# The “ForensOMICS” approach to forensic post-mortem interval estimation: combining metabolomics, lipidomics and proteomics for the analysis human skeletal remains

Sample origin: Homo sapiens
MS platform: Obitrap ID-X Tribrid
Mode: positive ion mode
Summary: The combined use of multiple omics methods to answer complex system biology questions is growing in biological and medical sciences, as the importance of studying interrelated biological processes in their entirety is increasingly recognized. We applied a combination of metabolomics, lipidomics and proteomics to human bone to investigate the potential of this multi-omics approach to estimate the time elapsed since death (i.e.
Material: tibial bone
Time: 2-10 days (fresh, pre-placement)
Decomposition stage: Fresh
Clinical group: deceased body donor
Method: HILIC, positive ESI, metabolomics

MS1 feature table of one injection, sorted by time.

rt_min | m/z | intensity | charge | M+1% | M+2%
7.22 | 425.2141 | 3.7e4 | - | - | -
7.22 | 196.1440 | 3.6e4 | - | - | -
7.22 | 183.1124 | 3.1e4 | - | - | -
7.24 | 640.4027 | 3.1e4 | - | - | -
7.25 | 173.4585 | 5.3e4 | - | - | -
7.28 | 713.3125 | 2.0e5 | 1 | 41 | -
7.28 | 181.0252 | 7.7e4 | - | - | -
7.28 | 653.4126 | 6.1e4 | - | - | -
7.28 | 183.0233 | 4.3e4 | - | - | -
7.28 | 611.7202 | 4.1e4 | - | - | -
7.29 | 479.6429 | 3.5e4 | - | - | -
7.29 | 236.9380 | 3.4e4 | - | - | -
7.30 | 724.5155 | 4.0e4 | - | - | -
7.31 | 150.0770 | 1.6e5 | - | - | -
7.31 | 416.2848 | 1.0e5 | - | - | -
7.31 | 460.3112 | 8.3e4 | - | - | -
7.31 | 592.4181 | 6.8e4 | - | - | -
7.31 | 596.3767 | 6.7e4 | - | - | -
7.31 | 349.1828 | 6.1e4 | - | - | -
7.31 | 330.1651 | 6.0e4 | - | - | -
7.31 | 696.0103 | 5.3e4 | - | - | -
7.31 | 393.2095 | 4.9e4 | - | - | -
7.31 | 270.1077 | 4.5e4 | - | - | -
7.31 | 651.9845 | 4.3e4 | - | - | -
7.31 | 651.1195 | 4.2e4 | - | - | -
7.31 | 305.1563 | 4.1e4 | - | - | -
7.31 | 607.4560 | 4.0e4 | - | - | -
7.31 | 332.3304 | 4.0e4 | - | - | -
7.31 | 739.5346 | 3.9e4 | - | - | -
7.31 | 437.2350 | 3.9e4 | - | - | -
7.31 | 614.4504 | 3.8e4 | - | - | -
7.31 | 703.0055 | 3.4e4 | - | - | -
7.31 | 594.9453 | 3.4e4 | - | - | -
7.31 | 548.3635 | 3.3e4 | - | - | -
7.31 | 494.3184 | 3.1e4 | - | - | -
7.32 | 408.7877 | 3.1e4 | - | - | -
7.33 | 656.4134 | 4.2e4 | - | - | -
7.33 | 673.4953 | 4.0e4 | - | - | -
7.33 | 607.7626 | 3.7e4 | - | - | -
7.33 | 424.3630 | 3.4e4 | - | - | -
7.33 | 524.7072 | 3.3e4 | - | - | -
7.33 | 224.1276 | 3.2e4 | - | - | -
7.33 | 685.6485 | 3.1e4 | - | - | -
7.34 | 741.4643 | 3.5e4 | - | - | -
7.35 | 572.2314 | 6.5e4 | - | - | -
7.35 | 595.3077 | 3.8e4 | - | - | -
7.37 | 141.0767 | 1.3e5 | - | - | -
7.38 | 366.2024 | 3.7e4 | - | - | -
7.39 | 329.1489 | 1.7e5 | 1 | 22 | -
7.39 | 115.0863 | 6.7e4 | - | - | -
7.41 | 136.0866 | 7.4e4 | - | - | -
7.42 | 112.0866 | 4.7e4 | - | - | -
7.42 | 690.9943 | 4.6e4 | - | - | -
7.42 | 476.2133 | 4.4e4 | - | - | -
7.44 | 129.1019 | 1.9e5 | - | - | -
7.44 | 173.4606 | 7.1e4 | - | - | -
7.44 | 385.2446 | 3.4e4 | - | - | -
7.44 | 663.4526 | 3.3e4 | - | - | -
7.44 | 665.7956 | 3.2e4 | - | - | -
7.50 | 141.0655 | 2.8e5 | 1 | 6 | -
7.50 | 123.0549 | 1.4e5 | - | - | -
7.53 | 215.1384 | 2.4e5 | 1 | 12 | -
7.53 | 577.7423 | 9.5e4 | - | - | -
7.53 | 200.1388 | 9.3e4 | - | - | -
7.53 | 721.5050 | 7.8e4 | - | - | -
7.53 | 567.6947 | 7.6e4 | - | - | -
7.53 | 708.5095 | 7.1e4 | 1 | 49 | -
7.53 | 778.5449 | 6.2e4 | - | - | -
7.53 | 821.5685 | 6.0e4 | - | - | -
7.53 | 656.5289 | 5.9e4 | - | - | -
7.53 | 732.4612 | 4.4e4 | - | - | -
7.53 | 793.0622 | 4.2e4 | - | - | -
7.53 | 629.4695 | 4.1e4 | - | - | -
7.53 | 506.3915 | 4.1e4 | - | - | -
7.53 | 553.0195 | 3.7e4 | - | - | -
7.53 | 762.0487 | 3.7e4 | - | - | -
7.53 | 800.5588 | 3.5e4 | - | - | -
7.53 | 655.4126 | 3.3e4 | - | - | -
7.53 | 568.4771 | 3.3e4 | - | - | -
7.53 | 622.4397 | 3.3e4 | - | - | -
7.53 | 673.9970 | 3.2e4 | - | - | -
7.55 | 274.1502 | 5.3e4 | - | - | -
7.56 | 173.4585 | 1.1e5 | - | - | -
7.58 | 735.2946 | 5.3e4 | - | - | -
7.58 | 754.4733 | 3.1e4 | - | - | -
7.59 | 687.6388 | 7.2e4 | - | - | -
7.61 | 695.5088 | 3.8e4 | - | - | -
7.61 | 583.4085 | 3.1e4 | - | - | -
7.61 | 157.1079 | 3.1e4 | - | - | -
7.62 | 164.1277 | 1.1e5 | - | - | -
7.62 | 538.3443 | 3.9e4 | - | - | -
7.63 | 568.3991 | 3.4e4 | - | - | -
7.63 | 636.4439 | 3.2e4 | 3 | 111 | -
7.64 | 372.2591 | 9.9e4 | - | - | -
7.64 | 284.2061 | 7.0e4 | - | - | -
7.64 | 607.4568 | 3.8e4 | - | - | -
7.65 | 152.0563 | 1.5e5 | - | - | -
7.65 | 145.1331 | 5.7e4 | - | - | -
7.66 | 115.0862 | 1.5e5 | - | - | -
7.66 | 480.7858 | 4.0e4 | - | - | -
7.67 | 306.8913 | 1.7e5 | - | - | -
7.67 | 427.8138 | 7.6e4 | - | - | -
7.67 | 308.8869 | 5.9e4 | - | - | -
7.67 | 284.1706 | 5.2e4 | - | - | -
7.67 | 283.8752 | 3.4e4 | - | - | -
7.68 | 143.9586 | 8.6e4 | - | - | -
7.68 | 314.1534 | 4.7e4 | - | - | -
7.68 | 597.0454 | 4.4e4 | - | - | -
7.68 | 524.7078 | 3.6e4 | - | - | -
7.68 | 103.9552 | 3.4e4 | - | - | -
7.68 | 538.7982 | 3.3e4 | - | - | -
7.70 | 185.1279 | 1.2e5 | - | - | -
7.70 | 335.1319 | 1.0e5 | - | - | -
7.71 | 118.0859 | 2.6e5 | 1 | 8 | -
7.71 | 406.1693 | 1.4e5 | 1 | 11 | -
7.71 | 371.2037 | 1.2e5 | - | - | -
7.71 | 429.2450 | 1.1e5 | - | - | -
7.71 | 256.1760 | 1.0e5 | - | - | -
7.71 | 358.2079 | 1.0e5 | - | - | -
7.71 | 367.1611 | 6.5e4 | - | - | -
7.71 | 423.2747 | 4.8e4 | - | - | -
7.71 | 524.4508 | 3.8e4 | - | - | -
7.71 | 583.0743 | 3.6e4 | - | - | -
7.71 | 776.4853 | 3.4e4 | - | - | -
7.71 | 793.0628 | 3.4e4 | - | - | -
7.71 | 697.4389 | 3.3e4 | - | - | -
7.71 | 567.6950 | 3.3e4 | - | - | -
7.71 | 296.1234 | 3.1e4 | - | - | -
7.71 | 442.2403 | 3.1e4 | - | - | -
7.73 | 595.3077 | 7.3e4 | - | - | -
7.73 | 603.1612 | 5.1e4 | - | - | -
7.73 | 377.3262 | 3.2e4 | - | - | -
7.74 | 572.2315 | 1.3e5 | 1 | 33 | -
7.76 | 173.4574 | 8.2e4 | - | - | -
7.76 | 173.4611 | 7.9e4 | - | - | -
7.76 | 281.9038 | 5.2e4 | - | - | -
7.76 | 235.1181 | 3.3e4 | - | - | -
7.76 | 594.2133 | 3.2e4 | - | - | -
7.76 | 382.2799 | 3.1e4 | - | - | -
7.77 | 297.1913 | 8.7e4 | - | - | -
7.77 | 240.1799 | 6.3e4 | - | - | -
7.77 | 504.3373 | 5.7e4 | - | - | -
7.77 | 696.0098 | 4.9e4 | - | - | -
7.77 | 717.5213 | 4.8e4 | - | - | -
7.77 | 548.3633 | 4.2e4 | - | - | -
7.77 | 210.1232 | 4.1e4 | - | - | -
7.77 | 371.2273 | 3.9e4 | - | - | -
7.77 | 923.6371 | 3.5e4 | 2 | 84 | -
7.77 | 452.3941 | 3.5e4 | - | - | -
7.77 | 510.4354 | 3.3e4 | - | - | -
7.77 | 441.1975 | 3.2e4 | - | - | -
7.77 | 328.1607 | 3.2e4 | - | - | -
7.77 | 877.6624 | 3.2e4 | - | - | -
7.79 | 141.9583 | 1.9e5 | - | - | -
7.79 | 182.9847 | 9.2e4 | - | - | -
7.79 | 159.9688 | 4.6e4 | - | - | -
7.82 | 131.1176 | 3.7e4 | - | - | -
7.84 | 526.3129 | 3.4e4 | - | - | -
7.84 | 226.9510 | 3.1e4 | - | - | -
7.84 | 288.1912 | 4.3e4 | - | - | -
7.85 | 220.1287 | 1.8e5 | - | - | -
7.85 | 422.3837 | 4.4e4 | - | - | -
7.85 | 754.4735 | 4.4e4 | - | - | -
7.85 | 611.3135 | 4.3e4 | - | - | -
7.85 | 651.4826 | 4.3e4 | 2 | 72 | -
7.85 | 710.4471 | 4.1e4 | - | - | -
7.85 | 430.2649 | 4.0e4 | - | - | -
7.85 | 393.2096 | 3.9e4 | - | - | -
7.85 | 673.9975 | 3.6e4 | - | - | -
7.85 | 563.7362 | 3.5e4 | - | - | -
7.85 | 607.9586 | 3.4e4 | - | - | -
7.87 | 173.4609 | 4.6e4 | - | - | -
7.87 | 230.1607 | 3.5e4 | - | - | -
7.89 | 240.1337 | 4.0e4 | - | - | -
7.90 | 212.1389 | 1.1e5 | - | - | -
7.90 | 313.1499 | 7.3e4 | - | - | -
7.90 | 231.1828 | 3.6e4 | - | - | -
7.91 | 288.0046 | 3.1e4 | - | - | -
7.93 | 389.0563 | 4.9e4 | - | - | -
7.94 | 872.0741 | 6.6e4 | - | - | -
7.94 | 365.5502 | 3.6e4 | - | - | -
7.94 | 230.0462 | 3.5e4 | - | - | -
7.95 | 287.0434 | 2.4e5 | - | - | -
7.95 | 283.0493 | 2.4e5 | - | - | -
7.95 | 336.0524 | 2.2e5 | - | - | -
7.95 | 717.0594 | 2.0e5 | 1 | 9 | 46
7.95 | 709.0713 | 1.8e5 | 1 | 17 | -
7.95 | 342.0439 | 1.7e5 | - | - | -
7.95 | 179.0401 | 1.5e5 | - | - | -
7.95 | 446.0531 | 1.5e5 | - | - | -
7.95 | 177.0431 | 1.4e5 | - | - | -
7.95 | 444.0561 | 1.3e5 | 1 | 16 | -
7.95 | 391.0533 | 1.2e5 | - | - | -
7.95 | 553.0573 | 1.1e5 | - | - | -
7.95 | 448.0502 | 1.1e5 | - | - | -
7.95 | 551.0605 | 8.9e4 | - | - | -
7.95 | 497.0591 | 7.5e4 | - | - | -
7.95 | 395.0471 | 6.6e4 | - | - | -
7.95 | 707.0742 | 4.8e4 | - | - | -
7.95 | 871.0751 | 4.6e4 | - | - | -
7.95 | 181.0371 | 4.5e4 | - | - | -
7.95 | 442.0589 | 4.4e4 | - | - | -
7.95 | 232.0431 | 4.4e4 | - | - | -
7.95 | 450.0474 | 4.1e4 | - | - | -
7.95 | 344.0409 | 3.7e4 | - | - | -
7.95 | 503.0505 | 3.7e4 | - | - | -
7.95 | 870.0771 | 3.3e4 | - | - | -
7.95 | 366.5489 | 3.3e4 | - | - | -
7.95 | 821.0682 | 3.2e4 | - | - | -
7.96 | 552.0589 | 1.4e5 | - | - | -
7.96 | 554.0559 | 1.4e5 | 1 | 57 | 33
7.96 | 393.0504 | 1.3e5 | - | - | -
7.96 | 499.0562 | 9.7e4 | - | - | -
7.96 | 874.0712 | 8.2e4 | 1 | 78 | 60
7.96 | 289.0404 | 8.0e4 | - | - | -
7.96 | 501.0532 | 7.5e4 | - | - | -
7.96 | 873.0725 | 7.4e4 | - | - | -
7.96 | 550.0620 | 5.9e4 | - | - | -
7.96 | 339.0479 | 4.7e4 | - | - | -
7.96 | 605.0619 | 4.5e4 | 1 | 53 | 85
7.96 | 660.0625 | 3.4e4 | - | - | -
7.99 | 343.0052 | 4.9e4 | - | - | -
7.99 | 345.0023 | 3.4e4 | - | - | -
8.00 | 290.0017 | 4.9e4 | - | - | -
8.02 | 836.0855 | 5.1e4 | - | - | -
8.02 | 460.3111 | 4.5e4 | - | - | -
8.02 | 504.3372 | 3.9e4 | - | - | -
8.02 | 189.0864 | 3.1e4 | - | - | -
8.03 | 173.4598 | 9.6e4 | - | - | -
8.03 | 813.5710 | 7.5e4 | - | - | -
8.03 | 328.2323 | 6.8e4 | - | - | -
8.03 | 372.2591 | 6.2e4 | 1 | 23 | -
8.03 | 775.4831 | 5.7e4 | 2 | 57 | -
8.03 | 159.1124 | 5.6e4 | - | - | -
8.03 | 284.2062 | 5.5e4 | - | - | -
8.03 | 552.3507 | 5.4e4 | - | - | -
8.03 | 522.9998 | 5.1e4 | - | - | -
8.03 | 416.2852 | 5.1e4 | - | - | -
8.03 | 792.5615 | 5.0e4 | - | - | -
8.03 | 129.1019 | 4.0e4 | - | - | -
8.03 | 992.7435 | 3.8e4 | - | - | -
8.03 | 174.9563 | 3.7e4 | - | - | -
8.03 | 799.5556 | 3.7e4 | 1 | 31 | -
8.03 | 582.0357 | 3.5e4 | - | - | -
8.03 | 709.9457 | 3.3e4 | - | - | -
8.03 | 578.0774 | 3.2e4 | 3 | 55 | -
8.05 | 494.8111 | 1.1e5 | - | - | -
8.05 | 471.7951 | 6.5e4 | - | - | -
8.05 | 538.0100 | 4.8e4 | - | - | -
8.05 | 470.8112 | 4.5e4 | - | - | -
8.05 | 708.5101 | 4.0e4 | 1 | 35 | -
8.05 | 879.6105 | 3.4e4 | 1 | 68 | -
8.05 | 721.5055 | 3.2e4 | 1 | 62 | -
8.06 | 140.0815 | 7.5e4 | - | - | -
8.06 | 123.0550 | 5.5e4 | - | - | -
8.09 | 112.8954 | 1.3e5 | - | - | -
8.09 | 264.8439 | 7.9e4 | - | - | -
8.09 | 266.8414 | 4.9e4 | - | - | -
8.10 | 182.9847 | 1.6e5 | - | - | -
8.10 | 280.8178 | 9.4e4 | - | - | -
8.10 | 139.9875 | 8.2e4 | - | - | -
8.10 | 159.9688 | 6.8e4 | - | - | -
8.10 | 678.7043 | 4.3e4 | - | - | -
8.10 | 114.8925 | 4.1e4 | - | - | -
8.10 | 432.7665 | 3.2e4 | - | - | -
8.11 | 254.1605 | 1.4e5 | - | - | -
8.11 | 532.7012 | 6.1e4 | - | - | -
8.11 | 516.7274 | 3.5e4 | - | - | -
8.11 | 714.9736 | 3.2e4 | - | - | -
8.12 | 458.7694 | 2.3e5 | - | - | -
8.12 | 526.7563 | 1.9e5 | - | - | -
8.12 | 712.6511 | 5.2e4 | - | - | -
8.12 | 612.7159 | 5.1e4 | - | - | -
8.12 | 534.6992 | 4.9e4 | - | - | -
8.12 | 594.7435 | 4.1e4 | - | - | -
8.12 | 880.5726 | 4.0e4 | - | - | -
8.12 | 661.8025 | 4.0e4 | - | - | -
8.12 | 422.1434 | 3.2e4 | - | - | -
8.12 | 762.6655 | 3.1e4 | - | - | -
8.13 | 542.7301 | 2.6e5 | - | - | -
8.13 | 544.7285 | 1.7e5 | - | - | -
8.13 | 460.7677 | 9.6e4 | - | - | -
8.13 | 626.6911 | 9.4e4 | - | - | -
8.13 | 409.9203 | 8.8e4 | - | - | -
8.13 | 694.6782 | 8.6e4 | - | - | -
8.13 | 710.6523 | 8.2e4 | - | - | -
8.13 | 778.6395 | 7.9e4 | - | - | -
8.13 | 610.7175 | 7.7e4 | - | - | -
8.13 | 696.6764 | 5.3e4 | - | - | -
8.13 | 796.6122 | 5.2e4 | - | - | -
8.13 | 374.8087 | 5.0e4 | - | - | -
8.13 | 878.5741 | 4.8e4 | - | - | -
8.14 | 453.2094 | 2.0e5 | 1 | 27 | -
8.14 | 409.1832 | 1.9e5 | - | - | -
8.14 | 497.2351 | 1.7e5 | - | - | -
8.14 | 173.4592 | 1.7e5 | - | - | -
8.14 | 365.1572 | 1.6e5 | - | - | -
8.14 | 313.8518 | 1.5e5 | - | - | -
8.14 | 541.2611 | 1.5e5 | 1 | 23 | -
8.14 | 208.8835 | 1.3e5 | - | - | -
8.14 | 702.4222 | 1.2e5 | 2 | 55 | -
8.14 | 585.2870 | 1.2e5 | 1 | 18 | -
8.14 | 724.4351 | 1.2e5 | 2 | 88 | -
8.14 | 669.9445 | 1.1e5 | 2 | 44 | -
8.14 | 658.3961 | 1.1e5 | 2 | 51 | -
8.14 | 746.4488 | 1.0e5 | 2 | 77 | -
8.14 | 680.4090 | 1.0e5 | 2 | 60 | -
8.14 | 178.0858 | 9.9e4 | - | - | -
8.14 | 321.1304 | 9.8e4 | - | - | -
8.14 | 636.3835 | 9.5e4 | 1 | 49 | -
8.14 | 358.8343 | 9.1e4 | - | - | -
8.14 | 812.4878 | 8.7e4 | 2 | 53 | -
8.14 | 735.9840 | 8.7e4 | 2 | 69 | -
8.14 | 790.4750 | 8.7e4 | 2 | 82 | -
8.14 | 768.4611 | 8.3e4 | 2 | 60 | -
8.14 | 603.9056 | 8.1e4 | 2 | 59 | -
8.14 | 774.4000 | 7.9e4 | - | - | -
8.14 | 691.9572 | 7.8e4 | 2 | 97 | -
8.14 | 710.4192 | 7.5e4 | 2 | 50 | -
8.14 | 794.6134 | 7.4e4 | - | - | -
8.14 | 625.9183 | 7.2e4 | - | - | -
8.14 | 688.4068 | 6.9e4 | - | - | -
8.14 | 146.1050 | 6.9e4 | - | - | -
8.14 | 276.8707 | 6.9e4 | - | - | -
8.14 | 233.0780 | 6.8e4 | - | - | -
8.14 | 614.3694 | 6.7e4 | - | - | -
8.14 | 834.5006 | 6.7e4 | 2 | 64 | -
8.14 | 754.4449 | 6.6e4 | 2 | 66 | -
8.14 | 354.8161 | 6.5e4 | - | - | -
8.14 | 629.3134 | 6.4e4 | - | - | -
8.14 | 124.9223 | 6.4e4 | - | - | -
8.14 | 713.9709 | 6.4e4 | 2 | 105 | -
8.14 | 717.3654 | 6.3e4 | - | - | -
8.14 | 647.9318 | 6.3e4 | 2 | 89 | -
8.14 | 673.3392 | 6.2e4 | - | - | -
8.14 | 628.6896 | 6.2e4 | - | - | -
8.14 | 757.9967 | 6.1e4 | 2 | 90 | -
8.14 | 780.6372 | 6.1e4 | - | - | -
8.14 | 622.3667 | 5.8e4 | 2 | 69 | -
8.14 | 611.9027 | 5.8e4 | - | - | -
8.14 | 780.0100 | 5.8e4 | - | - | -
8.14 | 226.0236 | 5.8e4 | - | - | -
8.14 | 776.4589 | 5.5e4 | - | - | -
8.14 | 862.5998 | 5.5e4 | - | - | -
8.14 | 686.3468 | 5.4e4 | - | - | -
8.14 | 397.8134 | 5.3e4 | - | - | -
8.14 | 282.8153 | 5.3e4 | - | - | -
8.14 | 592.7530 | 5.0e4 | - | - | -
8.14 | 208.0132 | 5.0e4 | - | - | -
8.14 | 666.3937 | 5.0e4 | - | - | -
8.14 | 644.3803 | 4.9e4 | 2 | 90 | -
8.14 | 881.5934 | 4.9e4 | - | - | -
8.14 | 444.7938 | 4.8e4 | - | - | -
8.14 | 393.9465 | 4.8e4 | - | - | -
8.14 | 856.5128 | 4.8e4 | 2 | 102 | -
8.14 | 262.1867 | 4.7e4 | - | - | -
8.14 | 131.1175 | 4.6e4 | - | - | -
8.14 | 465.8005 | 4.6e4 | - | - | -
8.14 | 721.9686 | 4.5e4 | - | - | -
8.14 | 730.3731 | 4.5e4 | 2 | 100 | -
8.14 | 336.8429 | 4.5e4 | - | - | -
8.14 | 761.3921 | 4.5e4 | - | - | -
8.14 | 592.3575 | 4.4e4 | 2 | 103 | -
8.14 | 925.6206 | 4.4e4 | - | - | -
8.14 | 864.5993 | 4.4e4 | - | - | -
8.14 | 793.5421 | 4.3e4 | - | - | -
8.14 | 589.8898 | 4.3e4 | - | - | -
8.14 | 946.5627 | 4.3e4 | - | - | -
8.14 | 546.7267 | 4.2e4 | - | - | -
8.14 | 649.6966 | 4.2e4 | - | - | -
8.14 | 796.4127 | 4.1e4 | - | - | -
8.14 | 818.4259 | 4.0e4 | - | - | -
8.14 | 743.9819 | 4.0e4 | - | - | -
8.14 | 802.0235 | 4.0e4 | - | - | -
8.14 | 708.3611 | 4.0e4 | 2 | 72 | -
8.14 | 854.5670 | 3.9e4 | - | - | -
8.14 | 149.0593 | 3.8e4 | - | - | -
8.14 | 677.9425 | 3.8e4 | 2 | 65 | -
8.14 | 561.8681 | 3.8e4 | - | - | -
8.14 | 463.2666 | 3.7e4 | - | - | -
8.14 | 853.5619 | 3.4e4 | - | - | -
8.14 | 448.7406 | 3.4e4 | - | - | -
8.14 | 537.8663 | 3.4e4 | - | - | -
8.14 | 315.8496 | 3.1e4 | - | - | -
8.15 | 442.7955 | 1.3e5 | - | - | -
8.15 | 528.7549 | 7.8e4 | - | - | -
8.15 | 232.8102 | 4.6e4 | - | - | -
8.15 | 600.3550 | 4.2e4 | 2 | 57 | -
8.15 | 732.4325 | 4.1e4 | 2 | 110 | -
8.15 | 268.1052 | 3.8e4 | - | - | -
8.15 | 270.8545 | 3.8e4 | - | - | -
8.15 | 805.4177 | 3.5e4 | - | - | -
8.15 | 837.5673 | 3.4e4 | - | - | -
8.15 | 398.9413 | 3.3e4 | - | - | -
8.15 | 212.8417 | 3.1e4 | - | - | -
8.16 | 481.7747 | 4.1e4 | - | - | -
8.16 | 680.7016 | 3.3e4 | - | - | -
8.17 | 401.7904 | 3.7e4 | - | - | -
8.18 | 274.8727 | 2.8e5 | - | - | -
8.18 | 280.1053 | 1.3e5 | - | - | -
